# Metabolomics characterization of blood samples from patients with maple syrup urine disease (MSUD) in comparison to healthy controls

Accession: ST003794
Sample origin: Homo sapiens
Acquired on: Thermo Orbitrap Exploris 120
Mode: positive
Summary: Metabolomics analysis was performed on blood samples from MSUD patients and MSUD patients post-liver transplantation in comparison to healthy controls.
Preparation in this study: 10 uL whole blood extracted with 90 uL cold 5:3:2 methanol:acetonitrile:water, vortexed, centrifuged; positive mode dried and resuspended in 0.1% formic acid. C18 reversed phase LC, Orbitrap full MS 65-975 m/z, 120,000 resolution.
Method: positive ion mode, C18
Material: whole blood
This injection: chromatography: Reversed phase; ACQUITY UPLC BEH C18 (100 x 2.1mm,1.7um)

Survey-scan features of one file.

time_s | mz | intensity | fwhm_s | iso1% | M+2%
459 | 158.066 | 5.8e6 | 7 | - | -
459 | 219.144 | 5.5e6 | 8 | - | -
459 | 92.043 | 4.7e6 | 8 | - | -
459 | 105.061 | 4.5e6 | 8 | - | -
459 | 151.536 | 4.4e6 | 5 | - | -
459 | 125.530 | 4.0e6 | 5 | - | -
459 | 505.260 | 4.0e6 | 4 | - | -
459 | 148.051 | 3.7e6 | 8 | - | -
459 | 330.006 | 3.7e6 | 4 | - | -
459 | 387.997 | 3.7e6 | 5 | - | -
459 | 167.085 | 3.6e6 | 8 | - | -
459 | 165.051 | 3.6e6 | 10 | - | -
459 | 161.549 | 3.5e6 | 5 | - | -
459 | 91.014 | 2.9e6 | 4 | - | -
459 | 230.054 | 2.3e6 | 2 | - | -
459 | 389.995 | 1.9e6 | 3 | - | -
459 | 172.133 | 7.6e6 | 12 | - | -
459 | 170.057 | 5.3e6 | 4 | - | -
459 | 117.040 | 5.1e6 | 12 | - | -
459 | 149.043 | 4.4e6 | 6 | - | -
459 | 232.971 | 3.2e6 | 9 | - | -
459 | 73.521 | 2.7e6 | 7 | - | -
459 | 411.313 | 1.8e6 | 3 | - | -
460 | 348.237 | 7.4e6 | 12 | 37 | -
460 | 215.983 | 2.7e6 | 4 | - | -
460 | 356.263 | 2.6e6 | 7 | - | -
460 | 415.211 | 2.4e6 | 7 | - | -
460 | 201.652 | 1.6e6 | 5 | - | -
460 | 139.988 | 1.0e7 | 5 | - | -
460 | 112.018 | 9.1e6 | 4 | - | -
460 | 174.957 | 6.5e6 | 4 | - | -
460 | 140.996 | 4.8e6 | 5 | - | -
460 | 170.075 | 4.6e6 | 3 | - | -
460 | 186.981 | 4.4e6 | 4 | - | -
460 | 414.305 | 3.4e6 | 8 | - | -
460 | 214.669 | 3.4e6 | 6 | - | -
460 | 89.545 | 3.3e6 | 11 | - | -
460 | 111.039 | 3.3e6 | 11 | - | -
460 | 176.953 | 3.0e6 | 3 | - | -
460 | 143.048 | 2.8e6 | 14 | - | -
460 | 123.015 | 2.7e6 | 7 | - | -
460 | 140.038 | 2.3e6 | 6 | - | -
460 | 74.534 | 2.3e6 | 6 | - | -
460 | 303.056 | 2.3e6 | 5 | - | -
460 | 332.940 | 2.1e6 | 5 | - | -
460 | 151.019 | 1.9e6 | 3 | - | -
460 | 270.964 | 1.8e6 | 6 | - | -
460 | 112.013 | 1.8e6 | 9 | - | -
460 | 377.968 | 1.7e6 | 4 | - | -
461 | 244.958 | 1.2e7 | 9 | - | -
461 | 184.985 | 1.1e7 | 5 | - | -
461 | 94.049 | 7.3e6 | 6 | - | -
461 | 99.513 | 5.8e6 | 4 | - | -
461 | 141.983 | 5.3e6 | 4 | - | -
461 | 97.992 | 4.1e6 | 11 | - | -
461 | 145.017 | 3.7e6 | 9 | - | -
461 | 284.021 | 2.4e6 | 5 | - | -
461 | 472.347 | 2.3e6 | 5 | - | -
461 | 164.032 | 1.8e6 | 6 | - | -
461 | 111.550 | 4.2e6 | 6 | - | -
461 | 144.004 | 3.0e6 | 7 | - | -
461 | 289.995 | 2.5e6 | 6 | - | -
461 | 239.125 | 2.3e6 | 7 | - | -
461 | 193.148 | 2.1e6 | 4 | - | -
461 | 160.087 | 1.8e6 | 2 | - | -
462 | 102.034 | 1.3e7 | 9 | - | -
462 | 245.958 | 4.0e6 | 6 | - | -
462 | 300.023 | 3.2e6 | 6 | - | -
462 | 247.956 | 2.4e6 | 6 | - | -
462 | 246.022 | 1.6e6 | 2 | - | -
462 | 125.986 | 1.3e7 | 11 | - | -
462 | 104.062 | 1.1e7 | 6 | - | -
462 | 239.966 | 2.4e6 | 7 | - | -
462 | 94.052 | 1.9e6 | 5 | - | -
462 | 124.074 | 1.8e6 | 4 | - | -
462 | 181.065 | 2.8e6 | 7 | - | -
462 | 150.112 | 2.0e6 | 11 | - | -
462 | 147.516 | 1.9e6 | 4 | - | -
462 | 182.146 | 1.7e6 | 5 | - | -
462 | 247.113 | 1.2e6 | 3 | - | -
463 | 280.993 | 2.1e6 | 7 | - | -
463 | 427.377 | 1.8e6 | 8 | - | -
463 | 94.065 | 1.2e6 | 3 | - | -
463 | 186.044 | 9.3e6 | 11 | - | -
463 | 104.062 | 5.9e6 | 3 | - | -
463 | 89.116 | 1.3e6 | 5 | - | -
463 | 279.966 | 1.2e6 | 3 | - | -
464 | 81.521 | 7.6e6 | 11 | - | -
464 | 94.051 | 3.9e6 | 9 | - | -
464 | 139.018 | 2.9e6 | 6 | - | -
464 | 158.049 | 2.3e6 | 11 | - | -
464 | 82.541 | 2.3e6 | 6 | - | -
464 | 284.294 | 2.1e6 | 7 | - | -
464 | 83.018 | 1.4e6 | 3 | - | -
464 | 141.010 | 1.3e6 | 6 | - | -
464 | 205.074 | 9.6e5 | 4 | - | -
464 | 94.030 | 2.0e6 | 3 | - | -
464 | 160.087 | 1.3e6 | 3 | - | -
464 | 292.008 | 9.4e5 | 3 | - | -
465 | 74.034 | 6.9e6 | 9 | - | -
